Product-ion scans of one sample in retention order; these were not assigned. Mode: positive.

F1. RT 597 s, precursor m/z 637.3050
81.0336 <6> / 86.0949 <5> / 122.1064 <5> /
151.0217 <5> / 169.0802 <5> / 175.0172 <5> /
208.1393 <6> / 221.1491 <5> / 319.6870 <5> /
336.9578 <6> / 337.0217 <21> / 356.2955 <5> /
369.2151 <8> / 378.3898 <5> / 383.0361 <5> /
393.0933 <8> / 401.3054 <5> / 405.9691 <6> /
411.1006 <7> / 447.7193 <8> / 466.7944 <6> /
478.6922 <5> / 485.2792 <9> / 523.3459 <5> /
525.1863 <10> / 573.6375 <5> / 576.0135 <5> /
581.2443 <31> / 582.1873 <8> / 582.2469 <21> /
583.5468 <7> / 612.8132 <5> / 618.3482 <6> /
618.8782 <6> / 633.4556 <6> / 637.3039 <100>

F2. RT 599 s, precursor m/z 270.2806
83.0887 <6> / 161.1235 <5> / 174.9256 <4> /
196.1260 <4> / 236.0936 <5> / 254.8962 <5> /
270.2791 <100>

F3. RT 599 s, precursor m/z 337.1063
103.0782 <13> / 144.8944 <11> / 183.0482 <8> /
203.8824 <8> / 210.0113 <10> / 213.9515 <9> /
229.8360 <10> / 257.2580 <5> / 258.2531 <9> /
261.2295 <6> / 261.9680 <9> / 270.2422 <11> /
270.9800 <13> / 294.1731 <6> / 303.2389 <26> /
303.7338 <9> / 308.8627 <15> / 313.2078 <14> /
315.6667 <13> / 323.3514 <10> / 326.8717 <7> /
331.2134 <40> / 332.2333 <23> / 333.2204 <26> /
333.8690 <8> / 335.0857 <8> / 335.1315 <9> /
335.2090 <11> / 335.2624 <18> / 335.3039 <8> /
335.3397 <4> / 337.1039 <100>

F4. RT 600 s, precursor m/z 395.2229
116.9871 <15> / 131.0014 <16> / 140.9841 <19> /
144.9902 <17> / 154.9590 <15> / 155.0389 <20> /
158.9918 <16> / 161.0122 <12> / 167.0400 <15> /
172.9541 <15> / 175.0014 <18> / 179.0071 <28> /
185.0116 <17> / 187.0059 <20> / 189.0087 <39> /
195.0670 <21> / 203.0262 <14> / 219.0440 <17> /
229.1495 <13> / 261.1077 <12> / 313.1775 <26> /
329.2028 <15> / 330.1742 <17> / 331.1762 <32> /
331.2280 <14> / 349.1898 <64> / 351.1812 <13> /
354.6622 <14> / 367.1980 <100> / 368.2042 <23> /
372.2014 <49> / 373.2086 <21> / 374.2102 <32> /
375.2157 <15> / 393.3021 <25> / 395.2241 <29>

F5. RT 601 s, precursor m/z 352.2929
76.0222 <6> / 104.0579 <5> / 105.0241 <6> /
110.1070 <7> / 125.0008 <18> / 126.0612 <5> /
131.0885 <6> / 147.0823 <6> / 171.0335 <6> /
171.1166 <5> / 174.9984 <7> / 184.0400 <4> /
184.0738 <100> / 185.0740 <8> / 191.7677 <7> /
195.9113 <6> / 215.0334 <9> / 219.0372 <5> /
228.1245 <5> / 262.1330 <7> / 264.1946 <6> /
264.2228 <6> / 264.2715 <42> / 265.2700 <11> /
265.3058 <8> / 289.9704 <5> / 313.2059 <9> /
314.2021 <5> / 321.1922 <6> / 323.1395 <5> /
331.2161 <13> / 331.2995 <13> / 332.3022 <4> /
343.2917 <32> / 343.7881 <5> / 344.2892 <4>

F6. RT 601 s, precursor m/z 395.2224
84.9478 <9> / 130.9993 <12> / 143.0005 <14> /
145.0164 <18> / 154.9670 <12> / 161.0153 <9> /
169.0475 <14> / 171.0286 <10> / 173.0106 <15> /
174.9889 <22> / 177.0061 <11> / 179.0010 <11> /
184.9845 <12> / 185.0271 <8> / 189.0044 <19> /
199.0024 <13> / 254.1114 <8> / 293.1293 <10> /
311.1552 <15> / 331.1776 <13> / 333.1761 <8> /
341.1831 <8> / 347.1885 <28> / 349.1901 <39> /
351.1919 <19> / 354.1928 <8> / 367.1539 <12> /
367.2007 <100> / 368.2152 <8> / 369.1889 <16> /
370.2097 <11> / 372.2027 <37> / 374.2000 <28> /
393.2197 <9> / 393.2970 <45> / 395.2235 <13>

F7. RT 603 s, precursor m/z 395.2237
116.9726 <17> / 143.0002 <23> / 157.0054 <12> /
158.9949 <19> / 174.9854 <22> / 174.9999 <22> /
176.9958 <17> / 185.0083 <21> / 187.0274 <14> /
189.0080 <62> / 191.0243 <11> / 200.9970 <13> /
203.0226 <20> / 229.0703 <11> / 244.0957 <12> /
267.0947 <11> / 278.9747 <12> / 279.1162 <16> /
311.1483 <14> / 313.1612 <12> / 329.1667 <15> /
331.1785 <65> / 332.1830 <17> / 349.1866 <36> /
351.1846 <31> / 367.2037 <65> / 368.1942 <14> /
369.1586 <12> / 369.2025 <12> / 372.2025 <100> /
373.2058 <14> / 373.2306 <20> / 374.1977 <13> /
390.2087 <13> / 393.2341 <12> / 393.3040 <46>

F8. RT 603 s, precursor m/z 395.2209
115.9632 <12> / 116.9725 <11> / 130.9993 <20> /
140.9828 <20> / 143.0034 <15> / 164.9939 <14> /
170.9980 <10> / 173.0136 <11> / 174.9899 <40> /
175.0390 <10> / 177.0042 <30> / 189.0017 <19> /
190.9996 <10> / 191.0232 <12> / 201.0075 <9> /
227.0567 <11> / 232.0373 <9> / 264.1716 <9> /
264.2144 <11> / 270.1028 <9> / 273.1046 <9> /
304.1274 <9> / 331.1796 <20> / 333.1666 <17> /
349.1912 <40> / 353.2866 <10> / 367.1995 <100> /
369.1902 <22> / 370.1980 <9> / 372.2047 <86> /
374.2049 <32> / 377.2329 <9> / 390.2189 <23> /
393.2030 <10> / 393.3013 <20> / 395.2254 <9>

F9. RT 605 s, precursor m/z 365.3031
154.9994 <5> / 169.0191 <6> / 178.9905 <10> /
181.0193 <17> / 198.1106 <8> / 201.0047 <6> /
201.0578 <5> / 209.0122 <5> / 212.0611 <7> /
220.9088 <5> / 221.0083 <5> / 223.0805 <5> /
225.0484 <6> / 225.0819 <5> / 245.9670 <7> /
263.2351 <5> / 265.0592 <6> / 284.8281 <6> /
307.1990 <10> / 309.1230 <3> / 331.2057 <4> /
344.8833 <6> / 361.1769 <8> / 363.1374 <11> /
363.1730 <7> / 363.1969 <8> / 363.3601 <5> /
365.3040 <100>

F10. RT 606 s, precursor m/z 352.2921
77.0055 <2> / 86.1007 <7> / 94.0680 <5> /
115.0559 <4> / 125.0021 <3> / 147.0806 <6> /
158.8989 <4> / 169.0813 <3> / 169.1464 <6> /
184.0729 <100> / 185.0765 <11> / 194.1739 <4> /
236.0697 <5> / 239.2368 <3> / 243.2128 <5> /
256.2640 <5> / 259.8930 <3> / 262.9155 <3> /
263.1211 <3> / 264.1281 <3> / 264.2690 <77> /
265.2359 <4> / 265.2676 <4> / 279.9244 <3> /
295.1936 <4> / 306.1319 <3> / 312.2783 <2> /
312.9004 <3> / 322.2700 <10> / 331.3095 <6> /
332.3124 <2> / 343.2885 <29> / 343.8229 <4> /
344.3026 <7>

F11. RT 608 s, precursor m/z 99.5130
88.5224 <19> / 95.5124 <17> / 96.0086 <14> /
97.0102 <100> / 99.5143 <95>

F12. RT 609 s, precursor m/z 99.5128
88.0055 <28> / 96.8788 <13> / 97.0093 <100> /
97.1141 <11>

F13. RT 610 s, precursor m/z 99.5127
87.0040 <31> / 88.0035 <26> / 89.0043 <17> /
97.0094 <100> / 98.0106 <31>

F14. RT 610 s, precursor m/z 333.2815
83.0877 <6> / 93.0730 <7> / 105.0446 <12> /
105.0673 <8> / 109.1021 <11> / 111.0783 <6> /
120.0908 <15> / 121.0989 <8> / 122.0739 <8> /
122.1127 <8> / 131.0833 <6> / 135.1088 <7> /
147.0854 <7> / 151.1511 <6> / 159.1127 <6> /
162.9070 <7> / 163.1393 <12> / 165.1088 <7> /
189.1329 <9> / 207.1336 <6> / 209.1530 <9> /
217.1947 <7> / 218.8686 <8> / 219.2133 <7> /
221.1535 <12> / 224.8862 <7> / 237.1812 <7> /
237.2276 <6> / 240.1003 <6> / 249.1863 <15> /
263.1971 <10> / 276.8802 <6> / 288.2446 <7> /
297.2330 <8> / 331.1674 <8> / 333.2788 <100>

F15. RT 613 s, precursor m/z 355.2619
96.8611 <2> / 116.9646 <2> / 147.0875 <2> /
184.0548 <2> / 184.0753 <5> / 185.0768 <4> /
200.2455 <2> / 211.0768 <2> / 230.1346 <2> /
233.0797 <2> / 236.2853 <2> / 264.2852 <3> /
265.2697 <4> / 266.2791 <2> / 295.1219 <2> /
307.8118 <2> / 311.8167 <2> / 313.0252 <2> /
313.2894 <4> / 322.8214 <2> / 328.8095 <3> /
330.8413 <1> / 331.2286 <2> / 331.3034 <9> /
332.3076 <2> / 336.1694 <2> / 339.1898 <3> /
341.2635 <2> / 348.8266 <2> / 350.3052 <2> /
353.2277 <2> / 353.2634 <4> / 353.2953 <4> /
355.2604 <100>

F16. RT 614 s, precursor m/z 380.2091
142.9970 <7> / 166.9824 <5> / 169.0049 <6> /
170.0263 <7> / 174.9903 <24> / 176.9897 <6> /
184.9835 <6> / 185.0133 <25> / 189.0057 <37> /
191.0073 <12> / 195.0097 <7> / 198.9988 <13> /
200.9852 <6> / 203.0209 <18> / 205.0130 <20> /
207.0665 <6> / 215.0294 <7> / 217.0378 <6> /
229.0674 <6> / 253.0772 <11> / 267.0868 <7> /
273.1092 <6> / 335.1527 <6> / 337.1718 <11> /
339.1510 <10> / 339.1845 <57> / 340.1655 <5> /
341.1777 <22> / 342.1754 <6> / 357.1385 <6> /
357.1942 <100> / 358.2053 <13> / 359.1882 <11> /
360.1889 <11> / 378.0227 <5> / 380.2043 <26>

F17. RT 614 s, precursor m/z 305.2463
156.8896 <5> / 177.1680 <4> / 196.9310 <5> /
204.0865 <6> / 209.1901 <10> / 259.1247 <4> /
263.1219 <4> / 263.2364 <6> / 282.9045 <4> /
300.9079 <5> / 305.2466 <100>

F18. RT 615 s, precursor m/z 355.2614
93.0324 <5> / 139.0426 <6> / 140.0913 <9> /
140.9858 <4> / 147.0786 <12> / 149.1025 <9> /
163.1151 <6> / 169.0174 <9> / 185.0751 <5> /
238.1113 <4> / 244.0701 <5> / 244.2668 <5> /
257.0924 <6> / 263.8804 <3> / 264.2668 <4> /
266.2551 <6> / 297.1338 <5> / 305.2680 <5> /
310.7892 <3> / 313.2985 <4> / 315.3077 <10> /
318.2354 <4> / 330.8193 <4> / 331.2980 <16> /
332.3011 <6> / 333.8206 <7> / 349.1937 <6> /
349.3230 <5> / 350.2669 <8> / 353.1763 <5> /
353.2804 <35> / 355.2658 <100>

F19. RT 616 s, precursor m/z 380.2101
128.9859 <11> / 142.9824 <9> / 153.0228 <7> /
155.0027 <7> / 155.0398 <7> / 157.0214 <8> /
166.9908 <12> / 167.0166 <8> / 167.0398 <9> /
171.0319 <15> / 173.0011 <6> / 174.9947 <20> /
183.0365 <8> / 185.0099 <15> / 185.0545 <8> /
187.0429 <8> / 189.0063 <32> / 197.0433 <7> /
199.0256 <17> / 203.0205 <23> / 205.0132 <8> /
213.0416 <15> / 223.0970 <12> / 241.0744 <6> /
243.0724 <8> / 333.8643 <6> / 335.1534 <7> /
337.1661 <10> / 339.1860 <51> / 341.1949 <8> /
342.1892 <9> / 357.1942 <100> / 358.1974 <14> /
359.1830 <28> / 360.1863 <7> / 380.2056 <15>

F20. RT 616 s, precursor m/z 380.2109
142.9998 <10> / 147.0146 <6> / 166.8018 <5> /
167.0356 <5> / 171.0188 <8> / 172.9890 <7> /
174.9907 <9> / 176.9879 <11> / 180.9810 <6> /
184.9865 <8> / 185.0102 <10> / 189.0101 <6> /
192.0122 <7> / 199.0300 <6> / 200.9986 <8> /
203.0210 <9> / 204.0440 <6> / 207.0080 <6> /
213.0232 <6> / 231.0487 <10> / 245.0641 <5> /
328.6575 <5> / 335.1517 <9> / 335.2030 <5> /
337.1734 <7> / 338.3497 <6> / 339.1860 <52> /
340.1830 <18> / 341.1769 <11> / 343.1877 <5> /
355.1913 <11> / 356.1889 <5> / 357.1968 <100> /
358.2005 <20> / 359.1971 <22> / 360.1743 <9>

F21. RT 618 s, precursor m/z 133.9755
87.1008 <12> / 90.9951 <11> / 96.9360 <9> /
99.0081 <8> / 101.0031 <5> / 108.0004 <6> /
110.0171 <22> / 110.9595 <6> / 113.0200 <8> /
114.0163 <9> / 115.9626 <62> / 117.9631 <14> /
119.0204 <7> / 122.0231 <22> / 128.9210 <6> /
133.9737 <100>

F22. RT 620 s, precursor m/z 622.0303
117.0927 <4> / 118.0846 <2> / 143.8761 <3> /
175.1304 <3> / 191.9678 <2> / 230.9810 <2> /
233.1764 <5> / 243.1975 <3> / 246.9247 <4> /
248.9963 <3> / 251.1736 <3> / 280.8387 <3> /
287.9533 <6> / 311.9453 <3> / 322.2878 <3> /
329.9465 <3> / 373.9746 <4> / 396.8491 <4> /
415.9794 <4> / 433.0120 <3> / 454.8655 <4> /
455.7808 <3> / 475.9940 <3> / 477.9804 <3> /
483.8415 <3> / 485.3579 <4> / 516.2928 <3> /
524.8715 <3> / 534.4982 <3> / 540.0104 <6> /
588.9246 <4> / 593.3132 <3> / 594.2097 <3> /
619.3771 <5> / 620.3841 <10> / 622.0280 <100>

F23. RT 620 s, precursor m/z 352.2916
75.0236 <5> / 81.0721 <9> / 82.9467 <4> /
85.0995 <6> / 95.0865 <6> / 125.0016 <5> /
125.0946 <5> / 147.0880 <7> / 159.0504 <5> /
165.2045 <9> / 166.0633 <7> / 183.0672 <5> /
184.0272 <7> / 184.0746 <100> / 185.0794 <7> /
198.9854 <6> / 246.0616 <5> / 256.2669 <12> /
264.1745 <8> / 264.2707 <67> / 266.2952 <6> /
266.9365 <8> / 309.1066 <5> / 311.9738 <5> /
330.6809 <6> / 331.3083 <15> / 331.6884 <14> /
332.1899 <10> / 332.3145 <11> / 336.3097 <5> /
340.6956 <6> / 341.6928 <4> / 343.2976 <11> /
343.3544 <7> / 343.7994 <8> / 350.2346 <5>

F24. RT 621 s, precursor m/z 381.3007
109.1024 <5> / 128.0966 <5> / 132.9777 <5> /
143.0147 <5> / 175.0053 <5> / 181.0634 <10> /
184.0751 <5> / 187.1550 <6> / 211.9708 <6> /
248.9135 <5> / 260.0547 <3> / 282.8111 <6> /
292.0164 <5> / 295.7549 <5> / 298.1405 <6> /
301.1742 <4> / 310.8453 <4> / 332.8358 <5> /
336.3362 <6> / 338.3445 <20> / 339.1922 <5> /
345.2026 <6> / 358.0080 <6> / 365.3608 <9> /
373.2859 <5> / 377.8532 <4> / 379.1985 <6> /
379.2751 <6> / 379.7325 <4> / 381.2991 <100>

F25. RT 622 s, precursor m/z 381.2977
125.0043 <6> / 164.9287 <5> / 167.0171 <4> /
184.0731 <10> / 201.0074 <8> / 203.0234 <3> /
207.0308 <7> / 222.1874 <4> / 223.9691 <6> /
265.2632 <6> / 306.1309 <5> / 307.2242 <3> /
333.8742 <3> / 334.8845 <4> / 335.1850 <4> /
338.3526 <7> / 338.9990 <9> / 352.7983 <7> /
357.2019 <5> / 358.7706 <5> / 361.8166 <8> /
372.7711 <5> / 379.7742 <3> / 381.2971 <100>

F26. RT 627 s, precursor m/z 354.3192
77.0056 <5> / 78.0089 <8> / 79.0514 <6> /
86.0980 <16> / 87.1037 <5> / 111.1145 <6> /
124.9994 <15> / 131.0870 <6> / 132.0044 <5> /
145.1044 <6> / 147.0787 <4> / 174.0647 <5> /
176.9160 <7> / 177.1258 <4> / 184.0753 <100> /
184.8849 <6> / 198.9797 <8> / 262.2499 <4> /
264.2697 <44> / 265.2686 <11> / 279.2708 <4> /
299.8146 <6> / 305.9704 <3> / 323.8694 <7> /
327.2168 <5> / 331.2618 <5> / 331.2990 <20> /
332.3215 <5> / 334.0255 <3> / 334.3311 <6> /
340.6921 <8> / 343.2872 <16> / 343.7876 <8> /
344.2923 <10> / 344.7935 <6> / 354.3140 <17>

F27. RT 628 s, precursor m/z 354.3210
85.1034 <10> / 86.0975 <8> / 113.0755 <10> /
124.9973 <9> / 131.0914 <12> / 162.9820 <5> /
163.1160 <7> / 172.1145 <9> / 184.0257 <10> /
184.0728 <100> / 185.0712 <8> / 218.9461 <7> /
254.0272 <9> / 264.2710 <83> / 265.2691 <26> /
267.0997 <7> / 280.9935 <8> / 291.1071 <8> /
302.8997 <13> / 310.3010 <10> / 311.1709 <9> /
330.8338 <10> / 331.2644 <6> / 331.3106 <19> /
331.6940 <9> / 332.2881 <5> / 332.3007 <7> /
340.6849 <11> / 343.2487 <8> / 343.2929 <11> /
343.7903 <15> / 344.4214 <4> / 347.8148 <7> /
349.3092 <8> / 351.8389 <10> / 354.3218 <32>

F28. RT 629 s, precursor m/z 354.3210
91.0531 <10> / 95.0180 <5> / 115.9675 <5> /
124.9982 <6> / 137.0616 <7> / 147.0871 <11> /
163.9636 <8> / 184.0749 <100> / 185.0722 <9> /
186.0804 <6> / 213.8786 <7> / 218.9058 <6> /
229.0375 <7> / 235.2382 <7> / 244.2689 <9> /
257.2715 <4> / 264.2692 <47> / 265.2661 <11> /
282.0204 <8> / 282.3127 <5> / 310.2368 <6> /
311.2403 <9> / 312.9388 <9> / 313.2891 <6> /
326.8523 <7> / 331.3034 <29> / 331.6930 <8> /
332.3022 <6> / 343.2794 <10> / 354.3218 <15>

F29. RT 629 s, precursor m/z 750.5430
124.9980 <12> / 145.1039 <11> / 170.1266 <13> /
178.0969 <10> / 184.0750 <100> / 203.1688 <10> /
222.2259 <12> / 245.2204 <10> / 265.2594 <10> /
267.2107 <12> / 292.2858 <10> / 343.2907 <21> /
357.9300 <14> / 359.2583 <11> / 360.2039 <12> /
361.2782 <46> / 362.2852 <12> / 364.2648 <11> /
387.2883 <21> / 390.2826 <46> / 434.8206 <14> /
484.2909 <18> / 492.3848 <14> / 553.1910 <13> /
577.5204 <13> / 605.5419 <15> / 609.5293 <42> /
610.5372 <26> / 613.5041 <13> / 665.7588 <11> /
747.4925 <14> / 747.5373 <17> / 747.6155 <12> /
748.3500 <13> / 748.5467 <13> / 750.5381 <89>

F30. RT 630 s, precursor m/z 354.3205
75.0245 <18> / 77.0056 <7> / 94.0358 <8> /
95.0134 <4> / 109.1028 <10> / 118.0714 <10> /
124.9990 <7> / 131.0933 <5> / 132.9863 <7> /
149.0790 <9> / 184.0747 <100> / 200.2280 <4> /
233.2020 <4> / 258.8225 <7> / 259.9597 <8> /
264.2663 <44> / 265.2803 <7> / 266.2946 <6> /
267.2453 <4> / 295.2804 <6> / 306.1947 <4> /
308.2459 <6> / 313.2933 <6> / 322.9376 <4> /
331.3061 <28> / 331.8169 <4> / 331.9595 <5> /
332.3069 <12> / 343.2867 <32> / 343.7209 <7> /
343.7926 <50> / 352.1414 <6> / 352.2402 <7> /
352.2750 <6> / 352.3317 <8> / 354.3236 <30>

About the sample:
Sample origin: Mus musculus
Acquired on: Bruker impact HD (Q-TOF)
Preparation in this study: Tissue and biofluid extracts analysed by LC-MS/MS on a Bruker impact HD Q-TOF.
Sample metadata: time: embryonic day 17.5; treatment: saline (vehicle control); material: fetal intestine
Study: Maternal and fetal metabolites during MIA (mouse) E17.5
